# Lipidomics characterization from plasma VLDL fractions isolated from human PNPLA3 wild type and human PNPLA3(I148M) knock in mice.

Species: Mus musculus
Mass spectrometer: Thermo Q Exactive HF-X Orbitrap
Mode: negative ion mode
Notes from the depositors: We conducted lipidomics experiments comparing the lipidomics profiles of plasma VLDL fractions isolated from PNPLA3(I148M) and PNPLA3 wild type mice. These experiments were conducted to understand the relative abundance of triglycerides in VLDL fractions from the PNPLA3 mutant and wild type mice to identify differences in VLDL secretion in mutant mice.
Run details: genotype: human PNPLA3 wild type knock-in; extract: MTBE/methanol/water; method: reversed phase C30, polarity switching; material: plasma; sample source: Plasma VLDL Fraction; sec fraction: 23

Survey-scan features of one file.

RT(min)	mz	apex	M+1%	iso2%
20.82	540.834	6.2e4	-	-
20.84	466.945	1.3e5	-	-
20.84	490.859	8.2e4	-	-
20.84	536.885	8.0e4	-	-
20.84	530.934	6.7e4	-	-
20.85	346.997	1.1e5	-	-
20.85	314.109	1.0e5	-	-
20.85	333.938	8.3e4	-	-
20.85	342.054	8.2e4	-	-
20.85	507.877	7.8e4	-	-
20.85	689.960	7.6e4	-	-
20.85	247.983	5.8e4	-	-
20.87	743.596	1.1e5	-	-
20.87	421.942	1.0e5	-	-
20.87	471.405	9.6e4	-	-
20.87	542.486	7.9e4	-	-
20.87	301.525	7.2e4	-	-
20.87	239.129	5.8e4	-	-
20.87	532.932	5.3e4	-	-
20.88	595.568	1.2e5	-	-
20.88	556.872	1.2e5	-	-
20.88	578.869	1.1e5	-	-
20.88	737.581	9.7e4	-	-
20.88	854.962	8.6e4	-	-
20.88	257.126	8.1e4	-	-
20.88	557.917	6.9e4	-	-
20.88	553.881	5.6e4	-	-
20.90	249.118	1.1e5	-	-
20.90	248.827	1.1e5	-	-
20.90	397.369	1.0e5	-	-
20.90	279.010	8.8e4	-	-
20.90	400.109	8.7e4	-	-
20.90	486.423	6.2e4	-	-
20.90	321.944	5.9e4	-	-
20.91	468.942	2.5e5	-	-
20.91	505.904	1.0e5	-	-
20.91	246.121	9.2e4	-	-
20.92	356.119	7.0e4	-	-
20.94	262.124	1.1e5	-	-
20.94	668.628	9.7e4	-	-
20.95	229.937	8.1e4	-	-
20.95	544.967	6.2e4	-	-
20.97	623.599	8.9e4	-	-
20.97	365.135	7.0e4	-	-
20.97	440.420	5.8e4	-	-
20.98	565.557	1.9e5	-	-
20.98	348.870	1.6e5	-	-
20.98	247.796	1.1e5	-	-
20.98	250.159	1.0e5	-	-
20.98	221.154	8.5e4	-	-
20.98	552.545	7.3e4	-	-
20.98	356.980	5.6e4	-	-
21.01	798.606	8.6e4	-	-
21.01	568.892	8.4e4	-	-
21.01	247.094	7.6e4	-	-
21.01	751.718	6.4e4	-	-
21.03	243.060	1.0e5	-	-
21.03	838.949	8.8e4	-	-
21.03	608.846	7.4e4	-	-
21.03	539.506	7.2e4	-	-
21.03	203.021	5.3e4	-	-
21.04	362.876	8.4e4	-	-
21.04	457.167	7.0e4	-	-
21.06	620.865	7.7e4	-	-
21.06	228.982	5.4e4	-	-
21.07	248.949	2.1e5	-	-
21.07	572.888	1.3e5	-	-
21.07	586.903	9.9e4	-	-
21.07	618.868	8.5e4	-	-
21.07	375.164	7.7e4	-	-
21.07	246.121	6.6e4	-	-
21.07	430.929	5.3e4	-	-
21.09	231.049	7.3e4	-	-
21.09	604.851	7.2e4	-	-
21.09	482.466	5.8e4	-	-
21.09	315.143	5.7e4	-	-
21.10	793.630	9.2e4	-	-
21.10	258.121	7.5e4	-	-
21.10	317.965	6.7e4	-	-
21.13	756.945	7.9e4	-	-
21.13	285.909	6.8e4	-	-
21.13	485.162	6.5e4	-	-
21.14	427.107	6.6e4	-	-
21.16	344.091	1.2e5	-	-
21.16	649.652	7.4e4	-	-
21.16	530.935	7.3e4	-	-
21.16	361.149	6.5e4	-	-
21.16	247.984	5.9e4	-	-
21.17	224.819	1.5e5	-	-
21.17	456.898	1.2e5	-	-
21.17	492.856	1.1e5	-	-
21.17	508.894	9.8e4	-	-
21.19	514.455	9.3e4	-	-
21.19	372.127	8.5e4	-	-
21.19	301.527	7.1e4	-	-
21.20	374.907	2.2e5	-	-
21.20	507.877	9.6e4	-	-
21.20	542.486	7.9e4	-	-
21.20	490.859	7.6e4	-	-
21.20	470.914	7.3e4	-	-
21.20	625.577	7.0e4	-	-
21.22	536.864	2.0e5	-	-
21.22	253.089	1.1e5	-	-
21.22	367.907	1.1e5	-	-
21.22	371.169	1.1e5	-	-
21.22	548.883	1.0e5	-	-
21.22	278.111	9.7e4	-	-
21.22	331.113	8.7e4	-	-
21.23	470.939	2.1e5	-	-
21.23	486.952	1.6e5	-	-
21.23	535.936	1.4e5	-	-
21.23	854.960	1.1e5	-	-
21.23	580.576	1.1e5	-	-
21.23	342.054	1.0e5	-	-
21.23	396.891	1.0e5	-	-
21.23	304.126	9.3e4	-	-
21.24	421.943	1.5e5	-	-
21.24	510.882	1.4e5	-	-
21.24	236.106	1.3e5	-	-
21.24	279.010	1.1e5	-	-
21.24	471.147	9.8e4	-	-
21.24	276.104	9.8e4	-	-
21.24	376.904	9.8e4	-	-
21.24	538.960	9.7e4	-	-
21.24	208.050	9.4e4	-	-
21.24	460.892	8.9e4	-	-
21.24	584.840	8.7e4	-	-
21.24	544.967	8.5e4	-	-
21.24	317.966	7.4e4	-	-
21.24	327.093	7.3e4	-	-
21.26	413.091	2.2e5	-	-
21.26	467.948	2.0e5	-	-
21.26	321.944	1.5e5	-	-
21.26	300.976	1.4e5	-	-
21.26	262.990	1.4e5	-	-
21.26	489.930	1.3e5	-	-
21.26	346.997	1.3e5	-	-
21.26	505.903	1.3e5	-	-
21.26	439.889	1.2e5	-	-
21.26	225.897	1.1e5	-	-
21.26	219.098	1.1e5	-	-
21.26	308.916	1.1e5	-	-
21.26	294.097	1.0e5	-	-
21.26	358.086	1.0e5	-	-
21.26	457.919	1.0e5	-	-
21.26	468.897	1.0e5	-	-
21.26	414.985	1.0e5	-	-
21.26	250.159	9.6e4	-	-
21.26	400.910	9.2e4	-	-
21.26	286.027	8.6e4	-	-
21.26	470.973	8.3e4	-	-
21.26	317.952	6.9e4	-	-
21.27	378.919	2.4e5	-	-
21.27	442.895	2.2e5	-	-
21.27	212.988	1.6e5	-	-
21.27	333.939	1.6e5	-	-
21.27	294.953	1.5e5	-	-
21.27	446.906	1.5e5	-	-
21.27	578.869	1.3e5	-	-
21.27	227.028	1.2e5	-	-
21.27	542.855	1.1e5	-	-
21.27	402.885	1.1e5	-	-
21.27	375.164	1.0e5	-	-
21.27	582.881	1.0e5	-	-
21.27	404.930	9.9e4	-	-
21.27	469.914	9.9e4	-	-
21.27	239.129	9.2e4	-	-
21.27	514.894	9.2e4	-	-
21.27	401.926	9.0e4	-	-
21.27	266.911	7.1e4	-	-
21.29	554.874	2.1e5	-	-
21.29	550.880	2.1e5	-	-
21.29	399.960	1.9e5	-	-
21.29	204.970	1.7e5	-	-
21.29	285.967	1.7e5	-	-
21.29	362.941	1.7e5	-	-
21.29	402.985	1.6e5	-	-
21.29	371.902	1.5e5	-	-
21.29	314.109	1.4e5	-	-
21.29	597.546	1.4e5	42	-
21.29	386.130	1.2e5	-	-
21.29	343.926	1.1e5	-	-
21.29	536.885	1.1e5	-	-
21.29	246.121	9.8e4	-	-
21.29	315.143	8.8e4	-	-
21.29	375.152	8.7e4	-	-
21.29	472.914	7.1e4	-	-
21.29	479.902	6.8e4	-	-
21.29	247.094	6.4e4	-	-
21.29	364.878	6.4e4	-	-
21.29	646.858	5.8e4	-	-
21.30	248.730	1.5e5	-	-
21.30	586.838	1.2e5	-	-
21.30	264.934	1.2e5	-	-
21.30	293.103	1.0e5	-	-
21.30	588.835	1.0e5	-	-
21.30	696.658	9.4e4	-	-
21.30	534.867	8.8e4	-	-
21.30	525.471	8.7e4	-	-
21.30	557.918	8.2e4	-	-
